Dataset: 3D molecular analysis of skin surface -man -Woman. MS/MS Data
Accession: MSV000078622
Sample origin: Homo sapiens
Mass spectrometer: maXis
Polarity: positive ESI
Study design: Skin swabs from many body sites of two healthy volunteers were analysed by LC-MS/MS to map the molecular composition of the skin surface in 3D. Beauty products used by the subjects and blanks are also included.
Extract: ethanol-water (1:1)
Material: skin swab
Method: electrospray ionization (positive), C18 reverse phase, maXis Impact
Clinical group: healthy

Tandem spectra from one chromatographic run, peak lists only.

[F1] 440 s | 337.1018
  [161.940,24%]
  [198.221,27%]
  [198.791,7%]
  [199.142,7%]
  [240.235,5%]
  [300.137,17%]
  [335.254,22%]
  [337.105,100%]

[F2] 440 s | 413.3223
  [93.069,27%]
  [269.115,25%]
  [282.053,18%]
  [295.175,20%]
  [336.704,9%]
  [355.741,28%]
  [366.258,22%]
  [373.269,22%]
  [377.294,5%]
  [395.387,24%]
  [411.278,21%]
  [411.356,20%]
  [413.328,100%]

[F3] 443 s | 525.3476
  [139.077,17%]
  [145.132,22%]
  [156.090,21%]
  [215.131,16%]
  [273.097,36%]
  [273.190,25%]
  [349.087,18%]
  [350.218,18%]
  [353.230,25%]
  [355.227,29%]
  [421.857,24%]
  [455.309,19%]
  [502.220,20%]
  [508.380,17%]
  [509.411,32%]
  [514.361,22%]
  [522.592,38%]
  [523.303,18%]
  [523.353,33%]
  [523.411,20%]
  [523.598,35%]
  [525.349,100%]

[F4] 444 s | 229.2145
  [109.099,18%]
  [135.113,18%]
  [149.128,21%]
  [153.128,26%]
  [184.104,14%]
  [185.096,21%]
  [186.951,22%]
  [188.158,19%]
  [199.116,21%]
  [227.129,20%]
  [229.217,100%]

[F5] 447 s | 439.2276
  [152.966,11%]
  [155.107,11%]
  [157.102,11%]
  [203.145,10%]
  [222.106,10%]
  [244.182,11%]
  [255.138,12%]
  [273.077,14%]
  [298.815,11%]
  [330.094,14%]
  [338.214,11%]
  [353.650,11%]
  [369.147,13%]
  [374.270,11%]
  [383.720,11%]
  [394.778,11%]
  [419.188,14%]
  [421.919,10%]
  [423.347,11%]
  [436.309,12%]
  [437.360,11%]
  [439.227,100%]

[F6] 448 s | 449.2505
  [123.084,10%]
  [135.088,21%]
  [151.081,19%]
  [199.066,18%]
  [231.121,29%]
  [247.083,22%]
  [249.177,19%]
  [322.268,17%]
  [338.090,25%]
  [361.198,22%]
  [367.089,19%]
  [369.201,26%]
  [369.235,28%]
  [369.299,100%]
  [369.698,11%]
  [370.304,44%]
  [371.307,24%]
  [397.305,21%]
  [403.274,18%]
  [407.273,16%]
  [441.784,19%]
  [449.246,37%]

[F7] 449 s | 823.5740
  [81.903,29%]
  [173.057,28%]
  [183.117,34%]
  [199.119,24%]
  [221.193,21%]
  [226.135,25%]
  [267.127,24%]
  [313.133,22%]
  [316.208,21%]
  [365.143,21%]
  [365.181,21%]
  [391.286,22%]
  [425.213,100%]
  [426.210,20%]
  [476.310,22%]
  [633.414,24%]
  [670.473,24%]
  [743.702,28%]
  [768.521,35%]
  [805.516,21%]
  [820.499,20%]
  [821.523,58%]

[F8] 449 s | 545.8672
  [135.081,61%]
  [183.123,63%]
  [243.933,72%]
  [245.137,61%]
  [250.187,60%]
  [261.114,59%]
  [355.010,60%]
  [369.274,68%]
  [434.269,59%]
  [476.910,61%]
  [480.311,67%]
  [496.244,71%]
  [504.011,68%]
  [504.119,57%]
  [504.834,63%]
  [507.364,63%]
  [507.983,75%]
  [527.366,61%]
  [538.783,68%]
  [543.362,100%]
  [544.316,65%]
  [545.871,60%]

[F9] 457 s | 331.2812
  [80.010,17%]
  [95.082,18%]
  [97.104,19%]
  [109.103,22%]
  [111.112,17%]
  [113.134,15%]
  [125.132,19%]
  [126.098,14%]
  [129.102,19%]
  [138.140,19%]
  [148.812,20%]
  [217.036,19%]
  [221.235,20%]
  [223.229,15%]
  [239.237,55%]
  [240.232,13%]
  [257.248,15%]
  [273.120,14%]
  [311.972,13%]
  [313.274,100%]
  [314.282,14%]
  [315.292,14%]

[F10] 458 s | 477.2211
  [143.013,12%]
  [148.031,8%]
  [172.097,13%]
  [245.144,9%]
  [350.703,10%]
  [381.058,7%]
  [384.028,11%]
  [384.313,10%]
  [387.202,7%]
  [389.163,13%]
  [427.213,9%]
  [427.925,6%]
  [443.303,11%]
  [457.355,7%]
  [457.415,10%]
  [461.344,12%]
  [461.438,10%]
  [474.314,25%]
  [474.799,13%]
  [475.311,16%]
  [475.394,17%]
  [477.221,100%]

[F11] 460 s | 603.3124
  [133.083,20%]
  [156.090,18%]
  [191.989,21%]
  [215.175,20%]
  [239.088,25%]
  [261.108,17%]
  [280.165,25%]
  [323.058,18%]
  [327.200,24%]
  [347.171,20%]
  [347.251,20%]
  [428.382,17%]
  [483.360,20%]
  [490.259,23%]
  [523.385,19%]
  [524.392,25%]
  [546.633,20%]
  [565.339,21%]
  [567.338,22%]
  [583.821,22%]
  [590.742,34%]
  [603.314,100%]

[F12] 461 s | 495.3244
  [136.929,40%]
  [226.951,43%]
  [277.224,53%]
  [297.722,53%]
  [331.161,53%]
  [335.205,57%]
  [361.036,39%]
  [362.933,42%]
  [381.292,46%]
  [381.972,52%]
  [384.182,52%]
  [385.184,43%]
  [391.184,43%]
  [394.324,47%]
  [402.192,42%]
  [409.276,52%]
  [421.232,40%]
  [440.095,53%]
  [459.324,44%]
  [476.358,43%]
  [493.283,53%]
  [493.342,100%]

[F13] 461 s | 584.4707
  [133.089,83%]
  [187.106,36%]
  [221.137,35%]
  [222.139,35%]
  [255.227,30%]
  [265.163,47%]
  [281.182,27%]
  [311.916,28%]
  [329.300,29%]
  [371.216,26%]
  [465.362,27%]
  [497.291,31%]
  [513.123,29%]
  [516.343,30%]
  [516.741,38%]
  [525.437,43%]
  [562.659,80%]
  [567.450,100%]
  [568.450,91%]
  [574.214,27%]
  [582.336,37%]
  [584.471,91%]

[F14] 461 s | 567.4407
  [131.077,56%]
  [133.093,77%]
  [169.090,56%]
  [177.110,60%]
  [221.131,54%]
  [285.285,80%]
  [294.144,66%]
  [353.227,54%]
  [362.929,91%]
  [371.226,79%]
  [430.908,60%]
  [435.367,61%]
  [480.376,60%]
  [506.168,76%]
  [525.318,66%]
  [526.295,63%]
  [547.993,74%]
  [564.310,60%]
  [565.412,100%]
  [565.448,57%]
  [565.850,56%]
  [567.439,86%]

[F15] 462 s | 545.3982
  [177.112,2%]
  [224.101,2%]
  [232.093,3%]
  [261.758,2%]
  [337.139,2%]
  [348.857,2%]
  [369.289,2%]
  [385.704,2%]
  [413.320,2%]
  [428.086,2%]
  [483.391,2%]
  [491.538,3%]
  [523.158,2%]
  [529.991,2%]
  [531.320,3%]
  [537.541,2%]
  [542.694,2%]
  [542.949,3%]
  [543.241,2%]
  [543.331,3%]
  [543.408,2%]
  [545.403,100%]

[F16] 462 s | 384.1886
  [82.949,6%]
  [87.929,4%]
  [128.062,9%]
  [147.033,10%]
  [169.020,6%]
  [233.080,6%]
  [272.070,5%]
  [273.066,5%]
  [274.032,4%]
  [304.741,6%]
  [322.218,10%]
  [323.255,6%]
  [325.226,8%]
  [339.192,5%]
  [359.332,3%]
  [364.178,6%]
  [378.394,4%]
  [381.214,5%]
  [381.319,4%]
  [382.291,5%]
  [382.318,6%]
  [384.193,100%]

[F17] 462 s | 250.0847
  [176.060,27%]
  [177.062,19%]
  [182.103,27%]
  [202.074,25%]
  [203.076,21%]
  [206.108,19%]
  [223.907,11%]
  [232.080,100%]
  [233.078,30%]
  [238.108,10%]
  [250.082,68%]

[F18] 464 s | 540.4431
  [137.136,52%]
  [157.109,39%]
  [179.128,52%]
  [193.115,39%]
  [203.173,51%]
  [214.175,35%]
  [242.247,41%]
  [285.284,41%]
  [329.300,43%]
  [337.171,41%]
  [370.096,44%]
  [381.291,36%]
  [475.242,37%]
  [505.406,35%]
  [523.426,65%]
  [524.424,100%]
  [524.469,38%]
  [525.432,65%]
  [537.334,35%]
  [538.326,55%]
  [538.547,42%]
  [540.444,72%]

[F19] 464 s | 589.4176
  [135.111,21%]
  [199.150,16%]
  [201.146,15%]
  [218.116,15%]
  [296.236,15%]
  [311.297,15%]
  [346.259,17%]
  [381.275,17%]
  [411.350,18%]
  [429.355,18%]
  [452.163,16%]
  [458.206,20%]
  [478.340,18%]
  [524.109,20%]
  [527.290,15%]
  [547.009,24%]
  [550.361,15%]
  [551.814,15%]
  [555.411,15%]
  [557.420,17%]
  [587.369,16%]
  [589.425,100%]

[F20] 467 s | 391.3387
  [133.084,25%]
  [135.055,31%]
  [136.122,33%]
  [164.151,18%]
  [166.085,21%]
  [177.110,46%]
  [179.142,32%]
  [192.088,28%]
  [195.120,46%]
  [197.233,18%]
  [199.142,34%]
  [277.104,23%]
  [277.290,27%]
  [278.225,16%]
  [285.291,27%]
  [303.297,20%]
  [316.764,22%]
  [319.184,22%]
  [322.246,20%]
  [329.309,30%]
  [337.219,21%]
  [391.340,100%]

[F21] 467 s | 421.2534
  [129.118,11%]
  [154.011,21%]
  [171.138,100%]
  [172.139,46%]
  [216.933,22%]
  [226.949,11%]
  [261.191,9%]
  [304.692,11%]
  [306.292,15%]
  [319.946,22%]
  [350.240,24%]
  [354.110,19%]
  [362.231,16%]
  [365.119,17%]
  [367.287,21%]
  [375.865,19%]
  [385.390,16%]
  [403.327,34%]
  [417.010,7%]
  [419.240,14%]
  [419.269,15%]
  [419.308,21%]

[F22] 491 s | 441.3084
  [166.095,24%]
  [210.113,39%]
  [225.258,32%]
  [232.127,48%]
  [276.141,25%]
  [300.229,24%]
  [308.875,25%]
  [311.258,25%]
  [318.194,58%]
  [319.209,25%]
  [327.206,27%]
  [329.184,89%]
  [329.689,35%]
  [330.186,27%]
  [344.253,33%]
  [344.734,24%]
  [408.768,33%]
  [430.325,24%]
  [430.820,32%]
  [437.224,24%]
  [439.326,33%]
  [441.313,100%]

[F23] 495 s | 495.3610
  [97.096,8%]
  [117.904,8%]
  [126.060,7%]
  [137.094,7%]
  [169.107,7%]
  [226.952,7%]
  [313.281,9%]
  [327.923,7%]
  [373.215,9%]
  [381.268,8%]
  [381.301,15%]
  [382.287,6%]
  [409.219,7%]
  [425.215,6%]
  [446.965,9%]
  [457.121,7%]
  [464.521,8%]
  [471.124,12%]
  [492.341,6%]
  [493.291,8%]
  [493.341,8%]
  [495.361,100%]

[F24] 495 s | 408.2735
  [89.007,29%]
  [135.113,71%]
  [137.015,80%]
  [175.796,90%]
  [177.112,32%]
  [221.164,75%]
  [222.144,80%]
  [224.259,97%]
  [230.178,73%]
  [238.120,32%]
  [269.043,42%]
  [280.698,46%]
  [323.273,64%]
  [343.310,31%]
  [351.299,51%]
  [387.323,49%]
  [391.325,56%]
  [392.152,100%]
  [398.277,80%]
  [405.351,49%]
  [406.321,83%]

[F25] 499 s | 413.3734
  [91.058,42%]
  [101.896,32%]
  [103.954,23%]
  [107.069,27%]
  [117.071,24%]
  [146.105,21%]
  [147.117,32%]
  [177.155,27%]
  [187.155,34%]
  [216.928,33%]
  [225.165,21%]
  [227.162,25%]
  [275.275,27%]
  [327.221,24%]
  [395.365,50%]
  [396.353,30%]
  [396.416,27%]
  [398.369,27%]
  [408.990,45%]
  [411.293,38%]
  [411.380,22%]
  [413.374,100%]

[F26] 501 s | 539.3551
  [120.118,18%]
  [169.154,13%]
  [226.110,18%]
  [235.129,14%]
  [269.220,17%]
  [327.239,12%]
  [337.299,17%]
  [404.914,18%]
  [454.775,25%]
  [475.329,11%]
  [495.353,16%]
  [509.342,18%]
  [511.469,15%]
  [517.532,14%]
  [521.865,16%]
  [536.249,15%]
  [536.323,16%]
  [536.613,18%]
  [537.319,15%]
  [537.376,100%]
  [537.430,16%]
  [537.615,14%]

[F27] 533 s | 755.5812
  [135.100,41%]
  [163.123,34%]
  [177.106,31%]
  [195.115,30%]
  [297.308,34%]
  [309.183,32%]
  [336.934,33%]
  [341.336,32%]
  [385.364,35%]
  [517.451,31%]
  [660.936,39%]
  [689.534,57%]
  [690.492,31%]
  [714.446,43%]
  [719.461,34%]
  [730.463,40%]
  [751.515,58%]
  [752.161,33%]
  [752.501,74%]
  [752.538,100%]
  [753.535,39%]
  [755.578,33%]

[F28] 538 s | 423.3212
  [138.112,22%]
  [158.971,47%]
  [176.149,29%]
  [210.890,37%]
  [221.999,11%]
  [227.952,36%]
  [269.821,20%]
  [341.218,23%]
  [353.283,45%]
  [353.377,22%]
  [365.191,42%]
  [366.189,27%]
  [366.227,11%]
  [378.808,17%]
  [402.930,14%]
  [409.368,46%]
  [411.287,32%]
  [417.011,32%]
  [423.326,100%]

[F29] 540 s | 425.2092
  [123.112,11%]
  [124.905,2%]
  [166.067,10%]
  [184.883,14%]
  [202.223,16%]
  [220.968,12%]
  [250.949,10%]
  [295.302,13%]
  [325.269,7%]
  [341.204,14%]
  [354.275,9%]
  [354.815,12%]
  [360.344,9%]
  [362.750,10%]
  [366.185,11%]
  [368.321,5%]
  [368.367,11%]
  [380.374,11%]
  [422.147,4%]
  [423.183,10%]
  [423.273,7%]
  [425.215,100%]

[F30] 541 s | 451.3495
  [122.110,25%]
  [178.987,30%]
  [179.105,37%]
  [196.131,28%]
  [265.195,30%]
  [286.038,21%]
  [293.243,23%]
  [313.990,23%]
  [322.247,31%]
  [381.304,36%]
  [407.365,30%]
  [413.256,19%]
  [436.374,8%]
  [448.359,21%]
  [449.206,36%]
  [449.312,32%]
  [449.362,20%]
  [451.345,100%]

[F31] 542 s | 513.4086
  [135.053,2%]
  [184.983,2%]
  [210.119,3%]
  [235.139,2%]
  [242.922,2%]
  [337.991,2%]
  [338.349,2%]
  [381.307,2%]
  [387.112,2%]
  [392.290,2%]
  [396.409,2%]
  [407.140,2%]
  [470.814,3%]
  [475.728,3%]
  [505.527,2%]
  [510.246,3%]
  [510.331,3%]
  [510.833,4%]
  [511.253,2%]
  [511.316,2%]
  [511.360,3%]
  [513.410,100%]

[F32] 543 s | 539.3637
  [153.096,13%]
  [160.014,12%]
  [253.871,11%]
  [270.318,10%]
  [298.172,11%]
  [298.343,11%]
  [395.221,16%]
  [404.070,11%]
  [424.195,11%]
  [439.389,11%]
  [454.317,11%]
  [458.927,11%]
  [465.255,12%]
  [468.877,13%]
  [517.922,13%]
  [536.397,16%]
  [536.617,35%]
  [537.350,18%]
  [537.399,21%]
  [537.622,38%]
  [537.691,27%]
  [539.364,100%]

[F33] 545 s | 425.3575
  [99.067,6%]
  [226.853,4%]
  [226.955,3%]
  [272.318,4%]
  [281.142,4%]
  [291.922,3%]
  [323.302,3%]
  [357.919,4%]
  [365.193,4%]
  [371.219,3%]
  [376.036,3%]
  [381.462,5%]
  [384.192,3%]
  [396.869,4%]
  [398.751,4%]
  [414.758,5%]
  [419.812,3%]
  [421.764,3%]
  [422.336,4%]
  [423.136,4%]
  [423.281,3%]
  [425.360,100%]

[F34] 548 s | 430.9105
  [144.089,14%]
  [158.969,24%]
  [194.998,12%]
  [214.752,13%]
  [226.951,100%]
  [227.952,13%]
  [261.182,12%]
  [294.944,27%]
  [296.994,11%]
  [310.091,14%]
  [311.298,12%]
  [362.930,26%]
  [363.928,18%]
  [365.139,11%]
  [366.159,11%]
  [369.320,14%]
  [411.352,13%]
  [428.222,12%]
  [429.294,24%]
  [429.323,17%]
  [429.371,18%]
  [430.914,21%]

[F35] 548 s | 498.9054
  [90.975,23%]
  [158.956,19%]
  [185.154,36%]
  [199.173,21%]
  [219.123,28%]
  [222.991,39%]
  [226.951,100%]
  [227.003,15%]
  [292.916,22%]
  [294.947,25%]
  [320.858,17%]
  [360.329,23%]
  [362.910,28%]
  [362.939,47%]
  [388.845,34%]
  [405.708,26%]
  [423.036,24%]
  [432.943,33%]
  [443.295,26%]
  [465.328,29%]
  [467.779,31%]
  [496.341,38%]

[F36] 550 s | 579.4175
  [176.067,30%]
  [201.121,30%]
  [231.199,32%]
  [262.269,40%]
  [300.167,30%]
  [311.925,30%]
  [362.924,37%]
  [384.651,41%]
  [392.333,32%]
  [445.307,38%]
  [447.932,35%]
  [545.380,37%]
  [546.868,34%]
  [572.396,37%]
  [576.377,66%]
  [576.388,38%]
  [576.405,59%]
  [576.878,70%]
  [577.386,100%]
  [577.395,50%]
  [577.412,45%]
  [579.423,78%]

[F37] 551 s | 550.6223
  [151.039,16%]
  [173.091,12%]
  [206.063,11%]
  [209.027,14%]
  [239.234,16%]
  [242.731,12%]
  [296.331,24%]
  [297.941,12%]
  [299.351,12%]
  [352.808,11%]
  [379.354,11%]
  [410.355,12%]
  [411.489,13%]
  [420.113,12%]
  [425.220,11%]
  [429.260,11%]
  [481.270,11%]
  [521.302,11%]
  [547.526,11%]
  [548.427,14%]
  [548.606,46%]
  [550.624,100%]

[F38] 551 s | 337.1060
  [114.090,22%]
  [167.852,17%]
  [200.960,22%]
  [223.208,7%]
  [226.206,24%]
  [268.260,25%]
  [270.979,19%]
  [279.269,16%]
  [289.066,23%]
  [297.982,18%]
  [303.314,15%]
  [313.796,16%]
  [321.325,24%]
  [337.105,100%]

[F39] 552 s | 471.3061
  [145.048,92%]
  [189.167,89%]
  [199.002,100%]
  [200.952,32%]
  [268.959,96%]
  [306.899,74%]
  [312.208,51%]
  [336.927,66%]
  [359.657,68%]
  [361.327,74%]
  [388.284,79%]
  [468.369,60%]
  [469.385,70%]

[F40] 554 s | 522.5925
  [125.059,11%]
  [142.062,8%]
  [184.882,11%]
  [184.901,10%]
  [261.072,9%]
  [268.286,10%]
  [270.317,19%]
  [271.318,9%]
  [283.170,8%]
  [298.343,11%]
  [313.316,11%]
  [372.143,11%]
  [443.369,9%]
  [453.883,8%]
  [462.557,9%]
  [481.343,8%]
  [489.852,12%]
  [500.041,12%]
  [509.467,8%]
  [520.338,8%]
  [520.386,8%]
  [522.591,100%]

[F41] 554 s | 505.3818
  [140.046,25%]
  [298.855,25%]
  [303.113,27%]
  [306.839,9%]
  [320.854,24%]
  [329.092,21%]
  [348.328,17%]
  [389.837,22%]
  [394.362,21%]
  [437.255,10%]
  [438.083,11%]
  [454.685,31%]
  [463.298,21%]
  [502.339,25%]
  [503.295,22%]
  [503.331,30%]
  [503.367,26%]
  [503.822,32%]
  [505.381,100%]

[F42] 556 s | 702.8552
  [90.978,32%]
  [158.964,32%]
  [226.949,34%]
  [226.975,44%]
  [273.149,29%]
  [286.085,33%]
  [298.921,29%]
  [362.921,29%]
  [409.279,43%]
  [430.921,100%]
  [487.315,41%]
  [498.902,47%]
  [554.375,31%]
  [568.371,29%]
  [617.514,34%]
  [634.425,40%]
  [635.378,30%]
  [669.508,37%]
  [695.989,32%]
  [700.433,33%]
  [700.496,50%]
  [700.993,40%]

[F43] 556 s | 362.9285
  [90.974,12%]
  [158.964,34%]
  [159.966,7%]
  [165.089,12%]
  [174.897,16%]
  [181.159,12%]
  [192.102,17%]
  [203.837,14%]
  [208.228,15%]
  [216.034,17%]
  [226.951,100%]
  [226.991,5%]
  [228.950,10%]
  [230.148,6%]
  [235.050,13%]
  [278.737,19%]
  [294.932,13%]
  [299.882,12%]
  [345.045,10%]
  [360.309,14%]
  [361.164,13%]
  [361.330,17%]

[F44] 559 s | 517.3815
  [107.100,14%]
  [123.121,18%]
  [137.008,19%]
  [158.960,11%]
  [226.954,32%]
  [232.888,14%]
  [232.961,16%]
  [233.083,23%]
  [233.111,38%]
  [235.132,13%]
  [241.087,19%]
  [245.118,15%]
  [321.950,17%]
  [377.213,13%]
  [381.299,21%]
  [382.302,17%]
  [416.311,19%]
  [436.236,15%]
  [482.323,17%]
  [495.317,17%]
  [515.343,27%]
  [517.379,100%]

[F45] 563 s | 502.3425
  [94.882,23%]
  [133.103,24%]
  [158.968,21%]
  [226.954,18%]
  [228.962,23%]
  [251.080,17%]
  [252.872,18%]
  [277.140,17%]
  [286.034,20%]
  [306.974,18%]
  [320.850,24%]
  [320.875,18%]
  [322.867,20%]
  [324.034,19%]
  [362.923,16%]
  [363.941,17%]
  [496.389,17%]
  [499.359,39%]
  [499.845,19%]
  [500.353,20%]
  [500.748,20%]
  [502.345,100%]

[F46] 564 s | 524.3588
  [105.964,5%]
  [161.103,5%]
  [177.112,5%]
  [212.236,5%]
  [242.941,4%]
  [252.875,4%]
  [270.306,6%]
  [298.344,5%]
  [299.340,4%]
  [340.361,5%]
  [378.915,4%]
  [456.817,4%]
  [465.348,4%]
  [469.345,6%]
  [484.243,5%]
  [488.663,4%]
  [509.835,5%]
  [511.229,4%]
  [514.271,5%]
  [522.337,5%]
  [522.591,100%]
  [524.357,5%]

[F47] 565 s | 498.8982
  [158.965,23%]
  [162.047,24%]
  [184.896,29%]
  [191.165,20%]
  [200.957,19%]
  [221.797,18%]
  [226.949,100%]
  [227.243,12%]
  [227.952,12%]
  [240.016,15%]
  [250.866,10%]
  [267.973,16%]
  [270.874,17%]
  [277.101,12%]
  [285.186,18%]
  [294.194,13%]
  [294.933,12%]
  [355.358,20%]
  [362.921,35%]
  [388.855,15%]
  [430.912,16%]
  [496.287,20%]

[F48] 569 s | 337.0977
  [96.855,84%]
  [128.109,76%]
  [135.002,53%]
  [198.190,78%]
  [223.207,53%]
  [247.236,18%]
  [261.249,49%]
  [261.786,39%]
  [264.712,45%]
  [265.843,57%]
  [267.817,78%]
  [274.101,24%]
  [295.096,61%]
  [301.207,55%]
  [321.313,73%]
  [335.124,76%]
  [335.222,86%]
  [335.255,100%]

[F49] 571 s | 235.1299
  [94.942,19%]
  [153.862,20%]
  [172.891,4%]
  [212.898,12%]
  [223.002,20%]
  [233.081,21%]
  [235.130,100%]

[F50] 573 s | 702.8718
  [158.958,16%]
  [226.952,100%]
  [227.879,16%]
  [227.967,21%]
  [349.283,21%]
  [362.931,24%]
  [430.916,31%]
  [525.662,18%]
  [566.883,48%]
  [580.884,17%]
  [616.894,16%]
  [658.781,23%]
  [666.476,20%]
  [671.666,18%]
  [678.839,16%]
  [681.076,16%]
  [685.460,21%]
  [686.969,21%]
  [699.440,17%]
  [699.477,17%]
  [699.578,20%]
  [702.862,23%]

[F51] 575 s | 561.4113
  [261.101,14%]
  [280.277,26%]
  [309.943,38%]
  [354.878,7%]
  [362.921,22%]
  [378.738,24%]
  [390.840,18%]
  [420.133,24%]
  [422.896,34%]
  [425.211,39%]
  [427.142,33%]
  [450.937,20%]
  [453.370,31%]
  [476.227,27%]
  [495.122,12%]
  [524.227,25%]
  [558.402,43%]
  [559.383,47%]
  [559.417,53%]
  [561.412,100%]

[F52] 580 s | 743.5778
  [109.099,38%]
  [156.949,34%]
  [158.962,39%]
  [190.986,36%]
  [216.924,31%]
  [226.945,69%]
  [238.950,47%]
  [240.278,35%]
  [262.255,51%]
  [281.044,48%]
  [316.870,32%]
  [491.007,33%]
  [562.512,100%]
  [642.394,40%]
  [681.363,32%]
  [689.361,46%]
  [708.457,41%]
  [712.445,39%]
  [724.636,38%]
  [740.515,35%]
  [740.798,44%]
  [741.480,36%]

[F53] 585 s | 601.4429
  [111.077,64%]
  [226.955,56%]
  [228.198,62%]
  [235.923,61%]
  [362.926,65%]
  [365.142,51%]
  [378.850,78%]
  [385.949,62%]
  [411.361,100%]
  [412.352,56%]
  [412.366,51%]
  [412.378,68%]
  [413.376,56%]
  [445.837,61%]
  [468.794,78%]
  [515.179,54%]
  [569.400,57%]
  [581.048,94%]
  [598.954,50%]
  [599.378,76%]
  [599.417,53%]
  [599.934,62%]

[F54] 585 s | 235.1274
  [126.899,33%]
  [235.128,100%]

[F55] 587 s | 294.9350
  [148.994,14%]
  [158.963,48%]
  [159.031,4%]
  [159.053,18%]
  [226.954,100%]
  [227.958,23%]
  [249.969,15%]
  [267.179,22%]
  [293.102,21%]
  [293.124,16%]
  [293.205,13%]
  [293.250,14%]

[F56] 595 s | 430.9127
  [88.883,8%]
  [109.099,9%]
  [155.976,11%]
  [158.962,11%]
  [163.004,14%]
  [169.082,11%]
  [225.820,12%]
  [226.778,9%]
  [226.823,8%]
  [226.950,100%]
  [226.986,13%]
  [227.952,10%]
  [237.844,8%]
  [292.933,10%]
  [294.934,22%]
  [295.093,10%]
  [319.242,8%]
  [362.922,21%]
  [365.021,8%]
  [365.123,10%]
  [395.367,9%]
  [428.296,8%]

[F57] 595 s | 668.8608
  [158.971,32%]
  [216.928,33%]
  [226.951,100%]
  [283.104,28%]
  [283.266,34%]
  [284.265,38%]
  [294.956,25%]
  [299.186,27%]
  [310.297,34%]
  [311.292,46%]
  [368.803,28%]
  [384.383,25%]
  [430.910,71%]
  [545.377,28%]
  [566.894,64%]
  [567.892,26%]
  [570.737,25%]
  [604.515,27%]
  [665.067,32%]
  [665.549,27%]
  [666.669,27%]
  [667.121,35%]

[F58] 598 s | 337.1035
  [108.077,20%]
  [135.000,6%]
  [180.811,16%]
  [199.173,19%]
  [200.958,11%]
  [258.871,16%]
  [270.990,18%]
  [280.112,14%]
  [308.907,22%]
  [320.228,11%]
  [335.190,18%]
  [337.104,100%]

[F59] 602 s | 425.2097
  [123.075,5%]
  [139.108,16%]
  [173.028,11%]
  [288.922,12%]
  [290.160,9%]
  [294.929,7%]
  [310.869,15%]
  [313.253,12%]
  [330.079,16%]
  [349.664,23%]
  [351.191,21%]
  [357.173,12%]
  [364.352,21%]
  [365.178,23%]
  [366.197,15%]
  [379.358,5%]
  [384.204,12%]
  [418.968,5%]
  [420.297,15%]
  [423.265,18%]
  [423.359,18%]
  [425.210,100%]
